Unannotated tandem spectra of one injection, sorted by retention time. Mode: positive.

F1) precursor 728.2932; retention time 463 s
            mass/charge  Relative intensity [%]
===============================================
               339.2877                     100
               390.2767                      47
               587.5287                      29
               710.5408                       9
               462.3084                       8
               587.5571                       5
               392.2889                       4

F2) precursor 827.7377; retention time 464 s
            mass/charge  Relative intensity [%]
===============================================
               809.6654                     100
               647.6143                      37
               629.6033                      32
               264.2681                       9
               646.6110                       6
               617.6031                       6
               628.5985                       6
               792.6671                       5
               265.2715                       5
               810.6758                       5
               631.6166                       4
               665.6228                       4

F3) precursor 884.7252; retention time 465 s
            mass/charge  Relative intensity [%]
===============================================
               884.7144                     100
               730.5652                      22
               605.6089                      16
               699.6308                      14
               785.6722                      13
               808.6550                      12
               826.7250                       6
               783.6256                       4
               685.6109                       4
               589.5446                       4
               184.0808                       3
               392.2842                       3
               767.6772                       3
               811.7095                       3
               782.6717                       3
               339.3052                       3
               699.6460                       3
               767.6501                       2

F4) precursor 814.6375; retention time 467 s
            mass/charge  Relative intensity [%]
===============================================
               184.0726                     100
               185.0749                      36
               796.6723                      35
               812.0836                      14
               124.9999                       9
               184.9612                       5
               634.6107                       5
               652.6194                       4
                86.0980                       3

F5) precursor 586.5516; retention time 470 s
            mass/charge  Relative intensity [%]
===============================================
               313.2736                     100
               551.5019                      99
               569.5134                       5
               264.2678                       4

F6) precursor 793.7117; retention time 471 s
            mass/charge  Relative intensity [%]
===============================================
               264.2687                     100
               613.6080                      89
               265.2719                      66
               631.6194                      45
               615.6251                      25
               612.6025                      15
               601.6093                      10
               282.2796                       9
               252.2675                       8
               791.1353                       8
               630.6168                       7
               283.2819                       6
               253.2721                       5

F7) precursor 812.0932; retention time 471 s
            mass/charge  Relative intensity [%]
===============================================
               793.6687                     100
               631.6180                      53
               264.2682                      26
               613.6082                      18
               265.2717                      17
               630.6147                       9
               649.6285                       7
               615.6205                       4

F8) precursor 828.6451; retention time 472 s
            mass/charge  Relative intensity [%]
===============================================
               666.6371                     100
               648.6261                      63
               793.6702                      25
               810.6692                      20
               811.6810                      16
               630.6128                       9
               631.6194                       9
               184.0735                       7

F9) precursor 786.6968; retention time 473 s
            mass/charge  Relative intensity [%]
===============================================
               624.6262                     100
               606.6133                      86
               768.6583                      84
               184.0735                      13
               588.5964                      10
               265.2719                      10
               264.2686                       9
               605.6044                       8
               266.2792                       5
               284.2942                       5
               604.6002                       4
               340.3569                       3

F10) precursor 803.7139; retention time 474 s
            mass/charge  Relative intensity [%]
===============================================
               641.6238                     100
               623.6135                      66
               184.0732                      28
               640.6184                      20
               622.6087                      11
               185.0766                       5
               605.6033                       4
               624.6258                       4
               662.6035                       4
               786.6687                       3

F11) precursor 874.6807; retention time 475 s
            mass/charge  Relative intensity [%]
===============================================
               689.6389                     100
               816.6428                      12

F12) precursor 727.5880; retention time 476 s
            mass/charge  Relative intensity [%]
===============================================
               727.5836                     100
               340.2917                      19
                59.0637                      13
               388.2671                      11
               586.5367                       9
               339.2841                       9
               338.2862                       6
               389.2529                       5
               339.3008                       4
               612.5156                       4
               288.2455                       4
               462.3093                       3
               390.2843                       3
               389.2727                       2
               388.2362                       2
               381.2955                       2
               132.1436                       1
               629.5229                       1

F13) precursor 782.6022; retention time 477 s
            mass/charge  Relative intensity [%]
===============================================
               782.5985                     100
               391.3201                      18
               641.5836                      12
               395.3519                      10
               392.2925                       8
               388.2609                       4
               393.3358                       3
               419.3536                       2
               764.5981                       2
               390.2759                       2
               184.0746                       2
               723.4936                       1
               514.3290                       1
               599.4999                       1
               264.2688                       1
               364.2588                       1
               307.2982                       1
               602.5911                       1

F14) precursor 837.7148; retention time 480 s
            mass/charge  Relative intensity [%]
===============================================
               778.6029                     100
               654.6119                      47
               819.6797                      31
               657.6336                       9
               632.6316                       3

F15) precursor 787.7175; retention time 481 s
            mass/charge  Relative intensity [%]
===============================================
               625.6283                     100
               607.6188                      57
               184.0741                      34
               624.6258                      21
               606.6158                      14
               769.6628                       4
               284.2950                       4

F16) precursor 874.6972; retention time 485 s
            mass/charge  Relative intensity [%]
===============================================
               816.6428                     100
               689.6396                      48
               184.0729                      10

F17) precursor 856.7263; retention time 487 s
            mass/charge  Relative intensity [%]
===============================================
               856.7140                     100
               838.6978                      77
               676.6458                      23
               659.5921                      21
               658.6348                      18
               780.6639                       8
               395.3510                       7
               675.6394                       7
               677.6025                       7
               339.2888                       6
               657.6329                       6
               694.6621                       6
               618.6083                       3
               264.2686                       3
               423.3808                       3
               646.6462                       3

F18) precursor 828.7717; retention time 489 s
            mass/charge  Relative intensity [%]
===============================================
               810.6750                     100
               648.6234                      63
               630.6130                      40
               618.6140                      16
               264.2679                      14
               632.6304                      13
               666.6357                      11
               384.3827                       6
               252.2681                       5
               184.0734                       5
               282.2785                       4
               812.5439                       3

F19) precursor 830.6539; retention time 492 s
            mass/charge  Relative intensity [%]
===============================================
               812.6826                     100
               650.6331                      34
               632.6221                      28
               649.6286                      10
               631.6194                      10
               668.6493                       9
               264.2686                       8
               265.2717                       7
               630.6164                       5
               648.6251                       5
               620.6224                       5
               184.0730                       4
               811.6757                       4
               634.6374                       4

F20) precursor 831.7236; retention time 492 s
            mass/charge  Relative intensity [%]
===============================================
               813.6878                     100
               651.6377                      31
               633.6285                      19
               669.6506                      18
               650.6324                      12
               632.6206                      10
               184.0731                      10
               631.6157                      10
               649.6298                       8
               265.2712                       6
               264.2684                       5
               811.6877                       4
               812.6867                       4
               668.6488                       4
               621.6234                       3
               266.2755                       3

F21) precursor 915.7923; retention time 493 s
            mass/charge  Relative intensity [%]
===============================================
               915.7877                     100
               810.6724                      18
               816.6426                      13
               857.6838                       9
               828.6864                       7
               856.5811                       7
               855.5843                       6
               794.6627                       5
               630.6180                       5
               732.5923                       4
               796.5200                       4
               648.6268                       3
                88.1143                       3
               673.6172                       3
               812.6863                       3
               843.6712                       2
               632.6220                       2
               184.0802                       2

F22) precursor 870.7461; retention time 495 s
            mass/charge  Relative intensity [%]
===============================================
               794.6809                     100
               184.0730                      83
               632.6296                      40
               812.6905                      28
               185.0759                      21
               264.2684                      12
               614.6212                      10
               867.9246                      10
                59.0632                       9
               186.0776                       7
               650.6407                       6
               685.6069                       4

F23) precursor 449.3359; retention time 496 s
            mass/charge  Relative intensity [%]
===============================================
               449.3409                     100
                59.0635                      78
               368.3383                      10

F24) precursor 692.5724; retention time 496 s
            mass/charge  Relative intensity [%]
===============================================
               692.5810                     100
               573.4863                      40
               421.3313                      37
               395.3144                      29
               577.5158                      19
               674.6398                       5
               675.5377                       3
               393.3019                       3
               407.3214                       2
               675.5652                       2
               656.6345                       2
               237.2258                       2
               263.2401                       2
               587.4926                       2
               397.3341                       1
               290.2907                       1

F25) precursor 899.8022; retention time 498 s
            mass/charge  Relative intensity [%]
===============================================
               899.7956                     100
               794.6816                      63
               812.6923                      32
               632.6301                      21
               264.2679                       6
               614.6196                       6
                88.1141                       4
               650.6409                       4

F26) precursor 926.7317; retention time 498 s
            mass/charge  Relative intensity [%]
===============================================
               868.6719                     100
               926.7306                      46
               866.6139                      14
               184.0725                       8
               843.6614                       7
               795.6887                       7
               821.6944                       6
               794.6781                       4
               839.7154                       3

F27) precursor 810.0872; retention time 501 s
            mass/charge  Relative intensity [%]
===============================================
               421.3693                     100
               419.3488                      70
               669.6157                      55
               750.5693                      51
               750.6045                      50
               362.2743                      49
               626.5720                      45
               448.3481                      36
               392.2983                      34
               669.5973                      34
               792.6297                      33
               630.6251                      25
               264.2837                      24
               627.5392                      21
               361.2704                      20
               792.6719                      20
               751.5394                      20
               264.2597                      19

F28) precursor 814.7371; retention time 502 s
            mass/charge  Relative intensity [%]
===============================================
               796.6887                     100
               652.6561                      79
               634.6426                      71
               184.0737                      24
               616.6281                      12
               264.2689                      11
               265.2720                      11
               633.6340                      11
               673.6098                       7
               632.6306                       5
               266.2773                       4
               185.0765                       3
               615.6229                       3
               284.2944                       3

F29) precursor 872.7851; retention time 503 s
            mass/charge  Relative intensity [%]
===============================================
               687.6236                     100
               184.0733                      62
               814.6795                      22
               652.6578                       9
               185.0765                       6
               634.6423                       5
               796.6843                       4
               869.9271                       3

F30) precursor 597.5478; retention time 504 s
            mass/charge  Relative intensity [%]
===============================================
               579.5293                     100
               340.2919                      45
               339.2912                      37
               341.3138                      17
               313.2749                      17
               311.2598                      16
               597.5483                      13
               314.2708                       6
               579.6019                       6
               312.2592                       5
               240.2650                       4

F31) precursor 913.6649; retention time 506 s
            mass/charge  Relative intensity [%]
===============================================
               913.6642                     100
               652.6577                      37
               814.7095                      27
               634.6467                      14
               830.6629                       4
               853.6618                       3
               493.3725                       3
               492.3712                       3
               556.3466                       3
               794.5670                       2
               854.5864                       2
               796.6971                       1
               853.6327                       1

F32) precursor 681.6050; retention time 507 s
            mass/charge  Relative intensity [%]
===============================================
               576.5037                     100
               382.3022                      45
               410.3333                      45
               381.2993                      36
               409.3296                      29
               408.3175                      28
               407.3137                      19
               384.3181                      19
               383.3159                      16
               575.4989                      15
               604.5375                      10
               664.4583                       5
               664.5575                       4

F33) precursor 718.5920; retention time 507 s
            mass/charge  Relative intensity [%]
===============================================
               718.5908                     100
               421.3309                      35
               599.4997                      33
               701.5657                      11
               282.2783                      11
               339.2896                      10
               423.3462                       6
               603.5311                       6
               419.3147                       5
               577.5147                       5
               184.0717                       2
               263.2365                       1
               683.5571                       1

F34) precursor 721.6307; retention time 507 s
            mass/charge  Relative intensity [%]
===============================================
               606.5504                     100
                59.0633                      77
               661.5067                      20
               602.4937                      16
               704.5743                      14
               424.3483                      14
               321.2123                      13
               184.0725                      12
               423.3334                      10
               604.6084                       9
               648.6277                       7
               426.3543                       5
               580.5161                       5
               719.3005                       4

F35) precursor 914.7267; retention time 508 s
            mass/charge  Relative intensity [%]
===============================================
               856.6730                     100
               653.6588                      10
               815.7075                       8
               184.0732                       8
               635.6478                       4

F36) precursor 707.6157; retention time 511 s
            mass/charge  Relative intensity [%]
===============================================
               602.5165                     100
               408.3156                      60
               407.3107                      58
               410.3320                      57
               409.3286                      38
               690.5728                      17
               574.4875                      16
               601.5151                      11
               436.3481                      10
               435.3414                       6
               184.0720                       4
               573.4821                       3
               263.2351                       3

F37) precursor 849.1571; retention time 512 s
            mass/charge  Relative intensity [%]
===============================================
               849.1551                     100
               184.0728                      43
               844.6755                      21
               185.0753                      18
               186.0772                      17
               845.6705                       9
               830.6595                       7
               831.6644                       6
               663.6081                       6
               661.6016                       5
               504.3478                       5
               187.0793                       5
               678.9918                       3
               846.6698                       3
               662.6188                       3

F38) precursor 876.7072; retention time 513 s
            mass/charge  Relative intensity [%]
===============================================
               691.6428                     100
               818.6598                      82
               690.6404                      16
               735.6165                      15
               504.3396                      12
               184.0720                      10
               689.6338                       9
               687.6262                       8
               818.7256                       8
               870.6884                       7
               562.4178                       6
               588.4337                       6
               693.6242                       4
               693.4814                       4
               817.6151                       4
               841.6975                       4

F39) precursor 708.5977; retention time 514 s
            mass/charge  Relative intensity [%]
===============================================
               708.6003                     100
               603.5220                      39
               409.3237                      19
               410.3335                      17
               408.3175                      16
               411.3383                       9
               407.3156                       8
               602.5179                       8
               691.5752                       7
               601.5128                       3
               263.2364                       1

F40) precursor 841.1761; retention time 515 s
            mass/charge  Relative intensity [%]
===============================================
               184.0725                     100
               837.6787                      78
               660.6612                      53
               822.7247                      50
               678.6715                      46
               815.6879                      36
               841.1745                      21
               661.6628                      16
               820.6709                      15
               838.6774                      14
               836.6647                      13
               778.6104                      13
               807.5748                      11
               264.2703                      10
               654.6125                      10
               679.6978                      10
               823.6956                       9
               781.6309                       9

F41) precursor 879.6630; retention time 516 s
            mass/charge  Relative intensity [%]
===============================================
               738.6461                     100
               870.6938                      54
               871.6890                      49
               866.6454                      49
               184.0699                       7
               833.5947                       7
               844.6702                       7
               820.5919                       6
               844.7130                       5
               808.6122                       5
               684.5997                       5
               709.6042                       5
               737.6576                       4
               807.5863                       4
               821.6641                       3

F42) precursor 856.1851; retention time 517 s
            mass/charge  Relative intensity [%]
===============================================
               844.6708                     100
               845.6761                      90
               838.7053                      59
               184.0729                      38
               676.6556                      18
               658.6453                      15
               807.5801                      14
               808.5884                      11
               683.5887                       9
               684.5916                       8
               264.2675                       5
               846.6751                       5
               504.3428                       3
               661.6071                       3

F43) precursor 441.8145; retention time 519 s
            mass/charge  Relative intensity [%]
===============================================
               321.2095                     100
               441.8148                      38
               293.1763                      19
               379.2864                      12
               407.3246                       4

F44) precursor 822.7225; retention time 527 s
            mass/charge  Relative intensity [%]
===============================================
               264.2676                     100
               642.6495                      56
               660.6595                      25
               644.6610                      16
               282.2785                      10
               184.0741                       7
               252.2696                       5
               630.6489                       5

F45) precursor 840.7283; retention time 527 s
            mass/charge  Relative intensity [%]
===============================================
               822.7144                     100
               840.7191                      60
               660.6620                      43
               264.2681                      19
               642.6458                      14
               678.6725                       5
               781.5907                       3

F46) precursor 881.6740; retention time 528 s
            mass/charge  Relative intensity [%]
===============================================
               881.6748                     100
               870.6871                      21
               740.6562                      11
               822.5952                       7
               866.6556                       6
               184.0730                       5
               698.6083                       4
               844.6794                       4
               833.6076                       2
               867.6573                       2
               845.6736                       2
               676.6337                       1
               590.4734                       1
               807.5880                       1
               709.6102                       1
               868.6669                       1
               739.6489                       1
               821.6006                       1

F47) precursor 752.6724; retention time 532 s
            mass/charge  Relative intensity [%]
===============================================
               752.6641                     100
                88.1127                      24
               709.5186                      12
               611.5392                      12
               361.2690                      11
               633.6443                       7
               709.4885                       6
               549.4832                       5
               637.5381                       4
               392.2863                       4
               589.5588                       3
               735.5119                       2
               521.4451                       2
               637.5480                       2
               264.2687                       2
               604.5300                       2
               389.2972                       2
               102.1298                       2

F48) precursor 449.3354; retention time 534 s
            mass/charge  Relative intensity [%]
===============================================
               449.3372                     100
                59.0639                      76
               321.2099                      68
               393.2971                      14
               322.2148                      14
               350.3371                      13
               207.1452                       5
               322.2412                       4
               125.0044                       4

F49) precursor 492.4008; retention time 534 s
            mass/charge  Relative intensity [%]
===============================================
               102.1284                     100
               492.4009                      67
               475.3004                      32
               363.1743                      20
               307.1101                      15
               363.1949                      13
               251.0403                       9
               419.2297                       6
               420.3066                       5
               419.2453                       5
               391.2723                       5
               149.0284                       4
               391.3005                       4

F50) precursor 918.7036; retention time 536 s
            mass/charge  Relative intensity [%]
===============================================
               860.6927                     100
               690.6367                      19
               831.6642                      14
               859.6879                      14
               184.0720                      10
               859.6124                       6
               735.6205                       5

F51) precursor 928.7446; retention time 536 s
            mass/charge  Relative intensity [%]
===============================================
               870.6878                     100
               928.7415                      25
               868.6083                      15
               184.0724                       8
               825.5593                       3

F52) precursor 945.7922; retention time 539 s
            mass/charge  Relative intensity [%]
===============================================
               858.6901                     100
               945.7839                      10
               184.0721                       8
               844.6746                       8

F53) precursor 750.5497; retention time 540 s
            mass/charge  Relative intensity [%]
===============================================
               707.4824                     100
               609.5179                      55
               390.2758                      48
                88.1135                      36
               184.0774                      17
               387.2763                      16
               361.2768                      15
               164.0136                      10

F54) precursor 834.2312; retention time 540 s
            mass/charge  Relative intensity [%]
===============================================
               834.2386                     100
               692.6479                      17
               184.0719                      12
               357.0677                      11
               355.0694                      11
               693.6481                       9
               356.0709                       6
               691.6504                       6
               579.1329                       4
               577.5181                       4
               817.1641                       3
               429.0785                       3
               690.6392                       3
               649.5219                       2
               649.5992                       2
               282.0500                       2
               266.9968                       2
               281.0577                       2

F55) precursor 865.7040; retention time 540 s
            mass/charge  Relative intensity [%]
===============================================
               865.7015                     100
               576.5048                      21
               830.7304                      19
               858.6885                      14
               574.4880                      12
               575.4965                      11
               848.7225                      10
               548.4703                       8
               550.4879                       7
               806.6398                       6
               573.4867                       5
               604.5280                       4
               682.6426                       3
               676.6290                       3
               806.5969                       2
               578.5123                       2
               602.5063                       2
               547.4694                       2

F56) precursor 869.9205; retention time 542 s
            mass/charge  Relative intensity [%]
===============================================
               866.6560                     100
               184.0724                      95
               844.6758                      78
               867.6536                      17
               810.5956                      15
               858.6849                      14
               835.6179                      12
               845.6660                      12
               807.5778                      11
               686.6047                      10
               865.7045                       8
               859.6972                       7
               711.6264                       7
               504.3347                       6
               185.0748                       6
               845.6927                       6
               847.6841                       5
               664.6286                       5

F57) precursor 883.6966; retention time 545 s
            mass/charge  Relative intensity [%]
===============================================
               872.7057                     100
               883.6936                      24
               835.6158                      13
               873.7065                      12
               184.0732                      11
               711.6205                       7

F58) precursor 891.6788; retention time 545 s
            mass/charge  Relative intensity [%]
===============================================
               891.6790                     100
               856.7386                      15
               504.3417                       7
               590.4509                       6
               602.5214                       5
               574.4860                       4
               576.5048                       4
               707.4974                       4
               874.7546                       3
               872.7079                       3
               689.6367                       3
               573.4869                       2
               575.5018                       2
               601.5140                       2
               824.5378                       1
               851.5723                       1
               888.8133                       1
               600.4995                       1

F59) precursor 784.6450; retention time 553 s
            mass/charge  Relative intensity [%]
===============================================
               784.6429                     100
               590.4512                      29
               504.3430                      11
               696.5818                       9
               766.6499                       8
               337.2408                       6
               321.2079                       6
               184.0730                       5
               604.5983                       4
               551.5046                       3
               264.2696                       2
               591.4618                       1
               725.5078                       1
               586.5824                       1
               390.2757                       1
               407.3206                       1
               622.6073                       1
               601.5168                       1

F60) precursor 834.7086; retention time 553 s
            mass/charge  Relative intensity [%]
===============================================
               834.6994                     100
               603.5295                      52
               575.4993                      21
               517.4222                       7
               577.5173                       4
               184.0720                       4
               339.2903                       4
               519.4351                       4
               661.6174                       2
               799.6616                       2

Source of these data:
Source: Mus musculus
Enos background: +/+
Material: sciatic nerve
Genotype: db/db
Health: diabetic
Study: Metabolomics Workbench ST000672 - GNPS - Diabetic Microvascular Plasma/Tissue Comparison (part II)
